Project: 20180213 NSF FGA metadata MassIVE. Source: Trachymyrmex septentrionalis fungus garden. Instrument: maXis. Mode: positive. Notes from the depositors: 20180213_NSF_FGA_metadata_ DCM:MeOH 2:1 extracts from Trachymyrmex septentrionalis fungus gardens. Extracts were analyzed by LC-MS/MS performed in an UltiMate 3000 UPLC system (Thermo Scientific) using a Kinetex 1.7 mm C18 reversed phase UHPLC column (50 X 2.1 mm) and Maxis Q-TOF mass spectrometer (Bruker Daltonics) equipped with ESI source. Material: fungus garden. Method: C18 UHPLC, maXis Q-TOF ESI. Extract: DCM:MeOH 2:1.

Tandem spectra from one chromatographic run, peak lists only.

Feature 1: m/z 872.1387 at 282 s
peaks <- data.frame(mz = c(251.1234, 644.0090, 252.1273, 741.7048, 431.2426, 743.2462, 251.1544, 705.1838, 251.0582, 532.0602),
  y = c(1000, 943, 246, 236, 187, 183, 179, 179, 169, 148))

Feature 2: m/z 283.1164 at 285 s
peaks <- data.frame(mz = c(119.0501, 120.0391, 150.0291, 181.1377, 216.9063, 119.1118, 167.1418, 121.0553, 140.0841, 137.1071),
  y = c(1000, 207, 189, 173, 172, 165, 162, 157, 157, 147))

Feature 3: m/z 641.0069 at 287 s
peaks <- data.frame(mz = c(602.0197, 582.0057, 207.0782, 235.1178, 398.0999, 349.0056, 599.0433, 481.9991, 103.0733, 618.9715),
  y = c(1000, 274, 221, 215, 207, 195, 195, 189, 177, 170))

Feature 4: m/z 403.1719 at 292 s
peaks <- data.frame(mz = c(119.0501, 250.2538, 207.1219, 223.0637, 143.9713, 120.0503, 342.2401, 184.0819, 185.1241, 377.2397),
  y = c(1000, 120, 115, 113, 112, 106, 100, 95, 94, 79))

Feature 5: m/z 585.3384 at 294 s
peaks <- data.frame(mz = c(216.1159, 324.2088, 558.0048, 217.1170, 372.2054, 413.9984, 168.0841, 455.9755, 123.1172, 98.9711),
  y = c(1000, 298, 232, 189, 182, 176, 159, 157, 155, 143))

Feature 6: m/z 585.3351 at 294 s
peaks <- data.frame(mz = c(216.1069, 371.1881, 173.0939, 558.0353, 475.9937, 324.2142, 537.0135, 433.9773, 541.0207, 420.2536),
  y = c(1000, 237, 211, 199, 188, 171, 161, 155, 153, 145))

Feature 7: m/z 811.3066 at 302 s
peaks <- data.frame(mz = c(425.1482, 389.7204, 429.2766, 259.1640, 422.9364, 348.2333, 409.1919, 425.2024, 426.1215, 244.0713),
  y = c(1000, 219, 151, 137, 136, 128, 127, 127, 125, 124))

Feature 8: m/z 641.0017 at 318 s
peaks <- data.frame(mz = c(602.0135, 602.0521, 428.6621, 603.0279, 239.0934, 354.2314, 631.9921, 456.9922, 432.2735, 538.0360),
  y = c(1000, 551, 483, 340, 321, 308, 305, 280, 274, 268))

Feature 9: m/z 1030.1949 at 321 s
peaks <- data.frame(mz = c(409.1729, 410.1807, 411.2029, 636.0908, 314.1783, 325.2054, 409.1205, 750.1582, 485.0291, 574.1633),
  y = c(1000, 217, 213, 211, 186, 182, 181, 169, 162, 160))

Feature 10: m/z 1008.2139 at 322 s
peaks <- data.frame(mz = c(622.0349, 623.0405, 423.0945, 409.1767, 646.5974, 640.1038, 559.1821, 293.1430, 515.9906, 695.9958),
  y = c(1000, 222, 217, 213, 211, 199, 169, 146, 146, 146))

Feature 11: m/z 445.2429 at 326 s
peaks <- data.frame(mz = c(155.0697, 173.0812, 217.1096, 445.2461, 111.0430, 255.1560, 174.0813, 101.0603, 345.1529, 218.1111),
  y = c(1000, 732, 346, 314, 267, 185, 137, 128, 106, 82))

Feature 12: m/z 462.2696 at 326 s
peaks <- data.frame(mz = c(155.0682, 173.0796, 445.2442, 217.1033, 255.1554, 111.0436, 101.0618, 446.2430, 156.0704, 129.0501),
  y = c(1000, 818, 700, 479, 424, 408, 249, 202, 198, 176))

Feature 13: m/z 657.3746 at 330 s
peaks <- data.frame(mz = c(198.0512, 341.1129, 323.0920, 284.0617, 156.0475, 168.0546, 150.0568, 305.0859, 622.0187, 266.0519),
  y = c(1000, 509, 435, 409, 347, 260, 255, 215, 210, 176))

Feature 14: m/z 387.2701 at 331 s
peaks <- data.frame(mz = c(387.2732, 265.1564, 343.2033, 345.2125, 187.1068, 123.9929, 375.6623, 115.0889, 161.0571, 124.0796),
  y = c(1000, 318, 154, 107, 99, 64, 64, 63, 60, 59))

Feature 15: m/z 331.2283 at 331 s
peaks <- data.frame(mz = c(268.2622, 269.2696, 233.1838, 135.1185, 211.1960, 150.0786, 269.1859, 199.1070, 98.0219, 201.1557),
  y = c(1000, 422, 233, 96, 72, 62, 61, 58, 58, 56))

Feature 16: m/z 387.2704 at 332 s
peaks <- data.frame(mz = c(265.1479, 101.0553, 266.1660, 190.9678, 343.1971, 146.0220, 249.0918, 119.0468, 227.1758, 136.9196),
  y = c(1000, 723, 581, 480, 470, 450, 429, 409, 409, 394))

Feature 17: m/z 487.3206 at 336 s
peaks <- data.frame(mz = c(487.3189, 217.1045, 122.1035, 117.0689, 197.0117, 162.0788, 331.1342, 328.0146, 333.0016, 180.0588),
  y = c(1000, 141, 139, 133, 122, 111, 111, 110, 108, 107))

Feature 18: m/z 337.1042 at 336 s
peaks <- data.frame(mz = c(337.1004, 103.0720, 101.0945, 295.2021, 197.0068, 281.1390, 215.0884, 97.1139, 188.1006, 149.0716),
  y = c(1000, 453, 102, 89, 70, 64, 60, 55, 44, 43))

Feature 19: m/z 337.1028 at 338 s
peaks <- data.frame(mz = c(103.0734, 151.0622, 215.0204, 212.1930, 111.0408, 105.0330, 250.0531, 160.0706, 119.0681, 217.1020),
  y = c(1000, 232, 177, 171, 170, 146, 127, 115, 113, 108))

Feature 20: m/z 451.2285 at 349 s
peaks <- data.frame(mz = c(451.2315, 353.2490, 354.2547, 297.1884, 191.1431, 203.1384, 192.1456, 100.1095, 306.0754, 311.2376),
  y = c(1000, 752, 169, 146, 112, 103, 49, 47, 37, 34))

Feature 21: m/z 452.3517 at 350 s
peaks <- data.frame(mz = c(353.2472, 354.2502, 203.1395, 191.1367, 297.1870, 241.1195, 355.2603, 175.1453, 204.1403, 298.1840),
  y = c(1000, 219, 103, 90, 86, 74, 72, 49, 46, 46))

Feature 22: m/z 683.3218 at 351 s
peaks <- data.frame(mz = c(683.3231, 391.1383, 323.0455, 131.0849, 223.0510, 319.0689, 442.1131, 454.7366, 563.8784, 147.0074),
  y = c(1000, 176, 166, 160, 151, 134, 124, 121, 119, 117))

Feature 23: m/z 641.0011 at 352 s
peaks <- data.frame(mz = c(639.2867, 602.0089, 270.9594, 167.0886, 486.2133, 404.2172, 435.6967, 581.9834, 232.9084, 325.1415),
  y = c(1000, 686, 412, 386, 386, 350, 346, 346, 323, 323))

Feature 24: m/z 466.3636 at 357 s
peaks <- data.frame(mz = c(367.2634, 368.2710, 191.1471, 355.1919, 339.0064, 147.0841, 227.2034, 134.0697, 168.0032, 230.8859),
  y = c(1000, 363, 165, 144, 137, 135, 127, 119, 115, 113))

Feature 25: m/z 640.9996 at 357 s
peaks <- data.frame(mz = c(602.0101, 238.1834, 511.9328, 323.1937, 197.1529, 493.3145, 361.9962, 142.1203, 368.1329, 570.0574),
  y = c(1000, 555, 514, 450, 423, 423, 396, 373, 373, 368))

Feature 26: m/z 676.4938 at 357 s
peaks <- data.frame(mz = c(535.4347, 535.4811, 209.0387, 168.0661, 536.4927, 335.0417, 560.3191, 622.0769, 280.2495, 297.2179),
  y = c(1000, 807, 708, 688, 675, 668, 668, 668, 655, 642))

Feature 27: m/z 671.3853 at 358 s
peaks <- data.frame(mz = c(168.0598, 193.0899, 206.0145, 249.0621, 291.0696, 184.0329, 623.0088, 142.0216, 247.9957, 108.0461),
  y = c(1000, 684, 574, 360, 332, 311, 297, 263, 198, 180))

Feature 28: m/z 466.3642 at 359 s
peaks <- data.frame(mz = c(367.2545, 368.2473, 412.9909, 154.9168, 349.1485, 191.1496, 220.1192, 196.1171, 367.1405, 380.7227),
  y = c(1000, 206, 151, 121, 121, 117, 115, 114, 114, 111))

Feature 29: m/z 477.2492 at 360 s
peaks <- data.frame(mz = c(397.1799, 398.1888, 214.0585, 149.9421, 279.0555, 235.1257, 379.1804, 173.0805, 176.0645, 263.1057),
  y = c(1000, 443, 415, 371, 347, 339, 334, 327, 322, 298))

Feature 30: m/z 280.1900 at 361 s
peaks <- data.frame(mz = c(224.1243, 195.0786, 225.1201, 178.1122, 251.1437, 152.0992, 109.1009, 172.0547, 137.0945, 205.0757),
  y = c(1000, 277, 178, 170, 145, 108, 102, 95, 93, 87))

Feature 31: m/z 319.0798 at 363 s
peaks <- data.frame(mz = c(155.0587, 127.0497, 128.0617, 145.0639, 191.0179, 116.0578, 156.0646, 145.0983, 161.0996, 107.0875),
  y = c(1000, 124, 118, 69, 43, 41, 37, 22, 22, 22))

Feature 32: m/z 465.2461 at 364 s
peaks <- data.frame(mz = c(465.2425, 463.2934, 171.1534, 362.1328, 153.0670, 101.0472, 365.1358, 287.2192, 227.8784, 327.3044),
  y = c(1000, 202, 170, 157, 145, 110, 106, 104, 92, 90))

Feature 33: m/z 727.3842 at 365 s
peaks <- data.frame(mz = c(299.2554, 326.3012, 473.1211, 111.0744, 537.4520, 217.0232, 285.2321, 563.9884, 317.1643, 195.0183),
  y = c(1000, 768, 732, 710, 710, 681, 609, 609, 580, 565))

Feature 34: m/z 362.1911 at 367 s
peaks <- data.frame(mz = c(362.1906, 246.1283, 247.2260, 146.0654, 168.0008, 303.2357, 263.0824, 360.2443, 167.1040, 357.0687),
  y = c(1000, 198, 119, 115, 113, 110, 99, 98, 96, 93))

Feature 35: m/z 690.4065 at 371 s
peaks <- data.frame(mz = c(690.4030, 577.3200, 299.2543, 549.4781, 478.2462, 578.3282, 579.3307, 533.2766, 313.2740, 531.3178),
  y = c(1000, 364, 118, 103, 100, 59, 43, 43, 41, 41))

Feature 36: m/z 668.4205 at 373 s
peaks <- data.frame(mz = c(622.0338, 256.1283, 420.2405, 333.2159, 264.1894, 402.2400, 282.2072, 323.2307, 351.2326, 623.0234),
  y = c(1000, 403, 337, 319, 296, 229, 199, 190, 176, 167))

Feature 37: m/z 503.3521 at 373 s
peaks <- data.frame(mz = c(117.0637, 126.9739, 359.1277, 135.0818, 257.0879, 463.1733, 234.8760, 100.9922, 501.3110, 209.0296),
  y = c(1000, 1000, 688, 647, 566, 555, 537, 532, 532, 520))

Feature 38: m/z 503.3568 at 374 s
peaks <- data.frame(mz = c(503.3557, 379.0946, 195.1129, 279.2214, 131.0725, 170.1063, 228.9908, 357.2454, 314.2458, 167.9995),
  y = c(1000, 101, 79, 78, 77, 76, 76, 70, 69, 68))

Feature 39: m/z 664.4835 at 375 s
peaks <- data.frame(mz = c(622.0372, 523.4670, 623.0322, 97.1076, 207.2076, 524.4699, 268.2581, 365.1306, 240.0993, 646.3912),
  y = c(1000, 908, 262, 198, 194, 194, 180, 175, 157, 153))

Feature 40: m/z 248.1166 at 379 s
peaks <- data.frame(mz = c(185.0085, 167.0032, 203.0227, 221.0317, 141.0207, 139.0070, 164.1139, 177.0443, 168.0101, 175.0690),
  y = c(1000, 801, 600, 447, 286, 273, 248, 204, 152, 142))

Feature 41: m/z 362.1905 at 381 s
peaks <- data.frame(mz = c(362.1917, 117.0689, 246.1280, 217.0931, 232.1078, 244.1219, 245.1163, 107.0536, 250.1340, 202.0792),
  y = c(1000, 492, 95, 74, 63, 61, 59, 56, 54, 52))

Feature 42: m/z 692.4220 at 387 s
peaks <- data.frame(mz = c(692.4289, 579.3380, 580.3543, 480.2711, 549.4773, 299.2731, 648.3931, 523.4560, 268.2718, 253.1696),
  y = c(1000, 363, 109, 99, 74, 73, 69, 66, 56, 45))

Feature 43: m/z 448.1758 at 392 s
peaks <- data.frame(mz = c(404.1872, 406.2046, 293.1217, 286.1936, 232.0387, 431.1877, 154.0962, 396.1967, 152.0826, 387.3042),
  y = c(1000, 276, 214, 177, 175, 173, 169, 169, 166, 147))

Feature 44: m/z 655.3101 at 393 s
peaks <- data.frame(mz = c(543.1935, 599.2366, 369.1783, 600.2630, 655.3073, 181.0235, 313.1186, 544.1979, 314.1427, 545.2081),
  y = c(1000, 583, 478, 435, 401, 388, 380, 232, 231, 179))

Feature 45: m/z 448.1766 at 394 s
peaks <- data.frame(mz = c(404.1912, 405.1892, 232.0508, 406.2243, 406.1761, 365.2319, 262.2228, 410.1082, 171.0722, 156.0072),
  y = c(1000, 250, 148, 42, 41, 39, 38, 38, 36, 32))

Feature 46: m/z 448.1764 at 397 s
peaks <- data.frame(mz = c(448.1721, 404.2059, 405.2114, 246.0052, 131.0878, 179.9995, 217.1308, 210.0696, 163.0679, 163.0318),
  y = c(1000, 660, 188, 85, 73, 71, 70, 68, 67, 62))

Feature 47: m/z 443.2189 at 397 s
peaks <- data.frame(mz = c(155.0164, 228.0638, 272.0581, 210.0624, 404.1976, 184.0416, 382.2275, 286.1065, 156.0178, 290.0332),
  y = c(1000, 319, 318, 273, 252, 216, 202, 178, 166, 164))

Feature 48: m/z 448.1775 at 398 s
peaks <- data.frame(mz = c(448.1833, 404.1907, 405.1917, 173.1344, 191.1432, 406.1989, 232.0416, 155.0231, 269.1471, 167.9916),
  y = c(1000, 521, 186, 120, 58, 47, 45, 42, 29, 26))

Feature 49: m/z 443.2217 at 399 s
peaks <- data.frame(mz = c(155.0199, 119.0550, 100.0393, 210.0565, 272.0406, 382.1800, 272.0670, 181.1092, 229.0769, 254.1557),
  y = c(1000, 413, 230, 206, 139, 132, 129, 128, 126, 124))

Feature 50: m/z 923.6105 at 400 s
peaks <- data.frame(mz = c(323.1982, 341.2085, 324.2107, 342.2132, 325.2060, 324.1804, 922.0432, 323.1388, 448.1816, 341.1645),
  y = c(1000, 544, 136, 114, 58, 57, 45, 39, 39, 27))

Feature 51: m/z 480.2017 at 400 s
peaks <- data.frame(mz = c(404.1899, 155.0121, 405.1902, 210.0547, 184.0523, 117.0637, 382.2182, 383.2172, 382.1972, 180.0205),
  y = c(1000, 240, 184, 176, 173, 160, 154, 150, 146, 139))

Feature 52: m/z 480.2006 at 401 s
peaks <- data.frame(mz = c(404.1878, 155.0150, 177.0774, 382.1743, 128.0687, 309.1238, 357.1687, 172.0431, 405.2048, 214.0837),
  y = c(1000, 886, 267, 247, 245, 241, 232, 203, 199, 193))

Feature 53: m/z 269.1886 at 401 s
peaks <- data.frame(mz = c(213.1271, 171.0770, 172.0810, 227.1293, 226.1451, 171.1073, 214.1317, 234.2242, 187.1097, 241.1406),
  y = c(1000, 693, 255, 184, 132, 124, 120, 80, 78, 73))

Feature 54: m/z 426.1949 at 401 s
peaks <- data.frame(mz = c(155.0139, 119.0631, 382.2005, 272.0553, 393.1971, 375.4039, 357.1703, 210.0476, 270.8865, 100.0426),
  y = c(1000, 312, 172, 144, 112, 85, 78, 77, 77, 74))

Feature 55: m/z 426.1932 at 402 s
peaks <- data.frame(mz = c(155.0142, 272.0542, 119.0588, 240.1765, 382.1998, 120.0882, 129.0675, 323.2046, 109.0602, 210.0533),
  y = c(1000, 231, 132, 95, 95, 91, 84, 84, 81, 81))

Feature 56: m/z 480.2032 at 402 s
peaks <- data.frame(mz = c(404.1780, 117.0633, 397.1737, 156.0164, 267.1948, 421.2539, 142.0552, 232.1237, 382.2075, 247.1203),
  y = c(1000, 279, 225, 221, 219, 210, 200, 200, 189, 187))

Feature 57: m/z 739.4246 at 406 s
peaks <- data.frame(mz = c(739.4265, 448.1810, 404.1809, 447.2037, 195.0052, 305.1752, 493.2781, 313.2819, 355.0999, 659.4062),
  y = c(1000, 263, 157, 137, 79, 61, 58, 56, 54, 54))

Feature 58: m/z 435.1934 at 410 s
peaks <- data.frame(mz = c(105.0318, 257.0863, 196.0781, 162.1278, 124.9882, 121.0977, 191.0355, 131.0008, 307.3235, 339.1443),
  y = c(1000, 142, 138, 132, 131, 121, 114, 113, 111, 111))

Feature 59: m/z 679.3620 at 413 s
peaks <- data.frame(mz = c(679.3708, 376.2499, 535.4716, 299.2574, 523.4719, 283.2650, 524.4755, 311.2516, 536.4673, 536.5182),
  y = c(1000, 109, 93, 70, 54, 46, 41, 36, 36, 32))

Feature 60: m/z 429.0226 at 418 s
peaks <- data.frame(mz = c(262.0335, 167.9924, 234.0406, 169.9651, 261.9958, 263.0362, 169.9892, 136.0145, 420.2505, 189.1626),
  y = c(1000, 561, 128, 105, 103, 101, 94, 65, 58, 53))

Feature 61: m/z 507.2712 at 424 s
peaks <- data.frame(mz = c(507.2763, 105.0696, 131.0861, 260.0222, 119.0536, 249.1267, 422.1706, 119.0762, 365.2140, 427.0066),
  y = c(1000, 156, 110, 76, 74, 70, 69, 67, 66, 66))

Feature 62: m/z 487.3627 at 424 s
peaks <- data.frame(mz = c(487.3611, 133.0990, 105.0679, 167.9920, 149.0926, 175.1170, 173.0966, 119.0920, 193.0999, 249.0455),
  y = c(1000, 497, 224, 203, 133, 108, 105, 105, 85, 85))

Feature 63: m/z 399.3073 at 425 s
peaks <- data.frame(mz = c(399.3114, 117.0638, 219.2068, 149.9895, 316.0352, 375.1600, 116.9553, 317.1332, 391.8758, 267.9363),
  y = c(1000, 83, 59, 59, 58, 56, 52, 52, 52, 50))

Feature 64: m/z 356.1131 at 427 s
peaks <- data.frame(mz = c(133.0642, 356.1131, 175.1132, 300.0536, 189.1296, 167.9993, 149.0277, 105.0686, 266.0613, 134.0665),
  y = c(1000, 945, 460, 247, 203, 197, 177, 171, 153, 151))

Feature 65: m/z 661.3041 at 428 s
peaks <- data.frame(mz = c(523.4681, 524.4720, 455.1360, 95.0842, 207.2067, 225.2115, 268.2644, 100.1143, 605.2194, 299.2582),
  y = c(1000, 335, 107, 91, 87, 72, 64, 63, 63, 61))

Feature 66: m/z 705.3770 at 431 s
peaks <- data.frame(mz = c(705.3857, 311.2574, 299.2522, 562.5149, 421.2266, 133.0658, 536.4794, 537.4818, 551.5078, 563.5223),
  y = c(1000, 390, 209, 141, 111, 108, 83, 83, 80, 80))

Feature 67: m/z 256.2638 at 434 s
peaks <- data.frame(mz = c(201.1578, 109.1061, 199.1485, 144.1278, 155.0727, 228.8295, 111.0871, 95.0795, 159.1180, 145.0626),
  y = c(1000, 773, 761, 736, 693, 558, 528, 515, 497, 423))

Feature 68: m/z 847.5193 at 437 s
peaks <- data.frame(mz = c(847.5212, 707.3926, 708.4089, 260.0755, 813.3193, 314.2226, 209.1401, 248.1434, 123.1166, 257.2291),
  y = c(1000, 38, 32, 25, 25, 24, 24, 24, 23, 22))

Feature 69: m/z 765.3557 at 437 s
peaks <- data.frame(mz = c(707.4022, 708.4075, 198.9690, 709.4204, 707.3287, 176.9960, 436.2381, 707.4968, 366.2620, 194.9968),
  y = c(1000, 545, 111, 98, 92, 63, 63, 62, 61, 59))

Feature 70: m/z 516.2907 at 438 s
peaks <- data.frame(mz = c(434.2044, 105.0721, 435.2019, 132.0444, 147.0772, 225.1280, 162.1109, 329.1334, 514.3907, 329.2117),
  y = c(1000, 408, 399, 166, 133, 118, 111, 107, 107, 99))

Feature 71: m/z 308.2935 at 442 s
peaks <- data.frame(mz = c(167.9920, 168.9936, 166.9869, 113.9714, 308.2970, 191.1767, 136.0204, 226.2152, 97.0992, 114.0870),
  y = c(1000, 161, 134, 103, 80, 57, 55, 47, 42, 37))

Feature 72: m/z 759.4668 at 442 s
peaks <- data.frame(mz = c(184.0773, 322.1820, 280.1083, 721.5215, 340.3232, 490.8342, 430.6609, 135.0670, 431.2339, 174.1369),
  y = c(1000, 209, 200, 190, 182, 179, 177, 175, 170, 168))

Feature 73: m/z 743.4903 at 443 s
peaks <- data.frame(mz = c(743.4995, 195.0072, 419.2370, 549.5020, 194.0869, 447.2411, 740.1079, 170.0904, 219.2255, 319.1219),
  y = c(1000, 585, 169, 156, 122, 103, 100, 81, 81, 78))

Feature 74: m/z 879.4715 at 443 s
peaks <- data.frame(mz = c(879.4701, 99.0465, 451.2610, 541.1831, 433.2686, 653.2445, 293.1777, 347.1920, 577.1846, 409.2011),
  y = c(1000, 84, 83, 77, 72, 67, 66, 65, 65, 61))

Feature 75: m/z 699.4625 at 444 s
peaks <- data.frame(mz = c(300.2745, 283.2592, 299.2613, 174.1420, 211.1209, 286.2385, 228.9615, 133.0276, 218.0964, 309.2682),
  y = c(1000, 851, 797, 733, 656, 579, 516, 511, 493, 480))

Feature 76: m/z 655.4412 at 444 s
peaks <- data.frame(mz = c(655.4438, 308.2606, 375.1986, 283.2600, 369.2511, 369.3044, 315.1723, 139.1155, 652.3906, 203.1808),
  y = c(1000, 44, 34, 32, 27, 25, 24, 23, 23, 21))

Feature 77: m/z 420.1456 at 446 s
peaks <- data.frame(mz = c(119.0840, 284.0574, 167.9913, 105.0712, 193.0928, 285.0540, 397.1750, 221.1557, 148.0112, 149.0239),
  y = c(1000, 701, 187, 130, 123, 93, 76, 71, 71, 71))

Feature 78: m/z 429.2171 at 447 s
peaks <- data.frame(mz = c(429.2169, 329.0873, 251.1486, 176.0213, 147.0747, 174.1051, 169.9925, 242.1454, 195.0691, 329.0618),
  y = c(1000, 137, 99, 92, 89, 86, 84, 84, 83, 82))

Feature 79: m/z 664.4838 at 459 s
peaks <- data.frame(mz = c(523.4857, 524.4875, 622.0273, 268.2687, 525.4833, 299.2658, 111.1187, 300.2698, 95.0830, 136.0541),
  y = c(1000, 224, 129, 105, 91, 65, 63, 50, 47, 43))

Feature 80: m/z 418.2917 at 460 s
peaks <- data.frame(mz = c(418.2973, 306.1592, 307.1690, 416.2738, 211.0487, 158.1015, 123.1163, 290.2061, 264.1607, 250.0999),
  y = c(1000, 202, 191, 183, 169, 162, 158, 150, 147, 144))

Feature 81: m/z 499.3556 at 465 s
peaks <- data.frame(mz = c(499.3576, 117.0694, 225.1121, 335.2434, 147.0762, 161.1287, 224.1286, 247.1156, 335.2310, 145.0587),
  y = c(1000, 64, 61, 59, 49, 48, 47, 44, 42, 42))

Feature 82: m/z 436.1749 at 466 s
peaks <- data.frame(mz = c(105.0683, 167.9973, 332.1133, 436.1770, 301.1494, 358.1116, 211.1560, 157.0967, 136.0265, 179.0858),
  y = c(1000, 816, 813, 448, 240, 218, 176, 173, 166, 166))

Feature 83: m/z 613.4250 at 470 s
peaks <- data.frame(mz = c(613.4294, 226.1063, 105.0682, 117.0702, 132.0785, 608.7527, 244.1344, 141.0731, 417.4125, 548.4565),
  y = c(1000, 27, 26, 26, 25, 25, 23, 23, 21, 21))

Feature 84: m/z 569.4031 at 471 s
peaks <- data.frame(mz = c(569.4039, 372.1341, 196.0804, 110.0973, 263.1665, 105.0910, 508.0137, 566.4656, 263.1053, 235.1214),
  y = c(1000, 25, 24, 24, 24, 24, 22, 22, 21, 19))

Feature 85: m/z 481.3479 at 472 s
peaks <- data.frame(mz = c(481.3515, 117.0698, 265.1552, 479.7799, 343.2269, 479.2450, 176.0295, 231.1039, 237.1434, 478.4374),
  y = c(1000, 181, 108, 106, 95, 66, 65, 61, 52, 48))

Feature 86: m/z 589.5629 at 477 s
peaks <- data.frame(mz = c(306.2787, 105.0713, 570.1991, 403.2023, 307.2814, 299.1362, 466.1353, 558.0240, 106.0702, 571.1867),
  y = c(1000, 511, 212, 182, 123, 115, 106, 89, 85, 83))

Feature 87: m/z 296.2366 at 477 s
peaks <- data.frame(mz = c(296.2327, 210.1307, 134.0982, 148.1149, 211.1300, 162.1229, 135.1098, 148.0946, 253.1685, 120.0588),
  y = c(1000, 400, 385, 175, 115, 82, 55, 53, 50, 50))

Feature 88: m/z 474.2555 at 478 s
peaks <- data.frame(mz = c(191.1428, 474.2529, 173.1335, 418.1814, 152.0152, 419.1908, 145.0952, 192.1491, 211.1201, 225.1347),
  y = c(1000, 629, 520, 436, 200, 194, 108, 94, 87, 85))

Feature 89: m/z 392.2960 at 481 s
peaks <- data.frame(mz = c(195.1210, 293.1816, 392.3004, 275.2030, 196.1283, 275.1771, 111.0324, 249.1720, 100.1069, 181.1111),
  y = c(1000, 256, 225, 180, 167, 151, 147, 121, 117, 115))

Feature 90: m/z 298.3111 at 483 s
peaks <- data.frame(mz = c(116.1042, 111.0773, 280.2923, 173.1338, 145.0737, 210.1180, 285.1317, 109.0910, 280.1262, 111.1099),
  y = c(1000, 948, 786, 773, 753, 636, 636, 623, 623, 598))

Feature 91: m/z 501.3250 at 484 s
peaks <- data.frame(mz = c(279.1181, 499.4133, 147.1229, 123.0098, 303.1360, 245.0859, 230.1243, 307.0923, 303.1002, 106.8816),
  y = c(1000, 886, 861, 787, 754, 746, 705, 697, 672, 664))

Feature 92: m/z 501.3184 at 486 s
peaks <- data.frame(mz = c(107.0535, 499.3589, 109.1082, 314.2447, 332.2996, 136.0652, 175.1109, 216.1214, 299.2484, 386.2448),
  y = c(1000, 424, 391, 364, 358, 354, 311, 311, 288, 285))

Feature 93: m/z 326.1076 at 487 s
peaks <- data.frame(mz = c(199.9676, 165.9819, 166.9866, 200.9723, 242.2499, 201.9667, 167.9949, 166.9526, 243.2544, 168.9888),
  y = c(1000, 455, 390, 126, 83, 59, 36, 36, 25, 22))

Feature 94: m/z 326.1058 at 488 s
peaks <- data.frame(mz = c(199.9634, 165.9733, 166.9827, 242.2497, 200.9681, 201.9524, 168.9728, 143.0923, 135.1142, 102.0897),
  y = c(1000, 510, 499, 128, 77, 68, 42, 34, 27, 23))

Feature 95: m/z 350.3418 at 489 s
peaks <- data.frame(mz = c(167.9858, 268.2580, 121.0899, 177.1672, 233.2191, 97.0636, 107.1066, 128.1172, 139.1050, 167.1282),
  y = c(1000, 767, 445, 407, 347, 315, 312, 302, 286, 275))

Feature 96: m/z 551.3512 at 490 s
peaks <- data.frame(mz = c(551.3458, 185.0759, 167.0670, 491.3127, 139.0717, 386.2719, 439.1999, 379.1868, 491.3487, 549.3290),
  y = c(1000, 834, 642, 344, 252, 251, 217, 190, 183, 172))

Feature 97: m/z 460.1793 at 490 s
peaks <- data.frame(mz = c(237.1268, 404.1068, 189.1245, 238.1325, 190.1270, 159.0819, 405.1248, 405.1056, 236.1213, 406.1190),
  y = c(1000, 449, 446, 225, 121, 73, 70, 68, 60, 54))

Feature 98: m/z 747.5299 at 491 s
peaks <- data.frame(mz = c(747.5291, 419.2301, 299.2530, 194.9914, 447.2284, 137.1282, 745.4246, 423.2163, 198.9728, 434.2463),
  y = c(1000, 83, 78, 67, 42, 39, 36, 34, 34, 34))

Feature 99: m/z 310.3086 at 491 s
peaks <- data.frame(mz = c(130.1207, 228.2369, 142.1131, 114.0963, 97.0903, 116.1026, 102.0943, 184.1517, 111.0680, 199.1457),
  y = c(1000, 831, 793, 663, 621, 568, 516, 509, 502, 477))

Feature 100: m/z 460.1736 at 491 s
peaks <- data.frame(mz = c(237.1239, 189.1324, 404.1047, 460.1701, 238.1380, 190.1437, 197.0833, 238.1683, 325.1527, 129.0672),
  y = c(1000, 469, 375, 285, 211, 130, 109, 107, 107, 103))

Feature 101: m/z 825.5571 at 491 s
peaks <- data.frame(mz = c(350.2606, 249.0584, 206.0144, 142.0268, 473.2790, 184.0335, 466.2573, 126.0499, 509.2756, 448.2309),
  y = c(1000, 571, 385, 363, 333, 282, 256, 230, 215, 193))

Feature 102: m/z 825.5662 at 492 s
peaks <- data.frame(mz = c(350.2619, 249.0638, 184.0365, 206.0224, 473.2771, 126.0551, 466.2409, 491.2811, 509.3062, 351.2631),
  y = c(1000, 751, 429, 426, 341, 289, 288, 227, 210, 201))

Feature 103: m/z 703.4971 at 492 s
peaks <- data.frame(mz = c(703.4966, 565.5043, 549.4708, 579.3681, 299.2314, 565.5552, 453.1677, 299.2632, 311.2335, 700.4525),
  y = c(1000, 217, 136, 131, 129, 109, 109, 105, 100, 88))

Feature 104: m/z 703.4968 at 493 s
peaks <- data.frame(mz = c(703.5055, 299.2479, 565.5502, 700.0225, 579.3694, 565.5021, 700.5001, 313.2630, 120.9626, 109.0967),
  y = c(1000, 391, 281, 258, 240, 229, 200, 186, 183, 182))

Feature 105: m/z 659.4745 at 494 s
peaks <- data.frame(mz = c(659.4699, 224.1168, 362.3645, 657.4551, 302.1182, 641.3959, 298.3236, 350.3482, 311.3010, 119.0828),
  y = c(1000, 47, 40, 39, 32, 32, 32, 31, 31, 31))

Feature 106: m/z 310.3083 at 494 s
peaks <- data.frame(mz = c(114.0854, 228.1929, 154.1181, 145.1059, 228.2119, 128.1152, 139.0863, 255.2227, 155.0934, 168.8712),
  y = c(1000, 736, 657, 638, 565, 509, 491, 466, 448, 442))

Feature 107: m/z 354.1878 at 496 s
peaks <- data.frame(mz = c(228.0571, 228.0331, 131.0882, 118.0835, 131.0521, 229.0653, 152.0157, 229.0396, 132.1034, 268.0691),
  y = c(1000, 724, 391, 294, 281, 218, 191, 180, 175, 166))

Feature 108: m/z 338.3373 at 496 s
peaks <- data.frame(mz = c(256.2470, 257.2461, 257.2730, 102.0938, 199.9648, 336.3715, 98.0580, 172.1841, 165.9761, 252.2255),
  y = c(1000, 180, 151, 95, 51, 35, 29, 24, 23, 23))

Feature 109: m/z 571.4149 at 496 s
peaks <- data.frame(mz = c(157.0984, 537.1463, 490.0097, 191.1477, 165.0842, 313.1255, 287.1651, 225.1498, 117.1089, 189.1221),
  y = c(1000, 822, 810, 684, 661, 626, 609, 603, 574, 574))

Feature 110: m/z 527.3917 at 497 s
peaks <- data.frame(mz = c(243.1154, 253.7294, 225.1641, 352.2287, 258.0966, 105.0735, 166.9877, 191.1376, 173.1233, 145.1124),
  y = c(1000, 986, 811, 790, 713, 693, 658, 636, 609, 587))

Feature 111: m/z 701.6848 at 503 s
peaks <- data.frame(mz = c(338.3414, 364.3581, 365.3632, 339.3424, 256.2614, 257.2643, 340.3500, 563.5057, 282.2801, 366.3664),
  y = c(1000, 986, 282, 193, 163, 38, 33, 32, 29, 27))

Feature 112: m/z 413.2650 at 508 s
peaks <- data.frame(mz = c(301.1484, 189.0161, 302.1517, 135.1147, 301.1010, 365.3685, 95.0832, 129.1473, 189.1430, 159.1066),
  y = c(1000, 399, 308, 176, 161, 147, 120, 116, 98, 96))

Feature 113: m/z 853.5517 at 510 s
peaks <- data.frame(mz = c(168.0633, 291.0778, 184.0339, 249.0574, 193.0984, 327.1008, 284.0394, 309.0806, 266.0414, 248.0288),
  y = c(1000, 556, 362, 294, 290, 267, 251, 235, 232, 231))

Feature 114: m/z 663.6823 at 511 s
peaks <- data.frame(mz = c(312.3272, 352.3530, 313.3334, 270.2851, 523.4768, 353.3579, 199.9683, 308.1575, 350.3385, 299.2523),
  y = c(1000, 469, 203, 115, 107, 78, 70, 64, 37, 31))

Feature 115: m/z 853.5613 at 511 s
peaks <- data.frame(mz = c(291.0702, 168.0712, 184.0264, 327.0782, 193.0988, 309.0794, 166.0313, 284.0604, 184.0470, 142.0310),
  y = c(1000, 896, 509, 445, 442, 432, 415, 406, 402, 360))

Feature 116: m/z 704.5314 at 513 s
peaks <- data.frame(mz = c(352.3710, 563.5330, 564.5447, 353.3700, 299.2701, 270.2816, 579.3899, 313.2913, 535.5063, 565.5399),
  y = c(1000, 674, 434, 427, 324, 271, 260, 251, 208, 177))

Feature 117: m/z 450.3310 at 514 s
peaks <- data.frame(mz = c(368.2530, 167.9894, 448.3806, 369.2542, 125.1372, 369.2823, 337.1978, 274.2305, 183.1369, 410.3315),
  y = c(1000, 227, 205, 196, 150, 144, 130, 116, 109, 108))

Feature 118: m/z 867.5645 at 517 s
peaks <- data.frame(mz = c(341.1149, 323.0924, 198.0519, 168.0582, 156.0445, 168.0813, 284.0518, 323.0471, 305.0983, 266.0471),
  y = c(1000, 673, 570, 485, 426, 390, 388, 301, 286, 274))
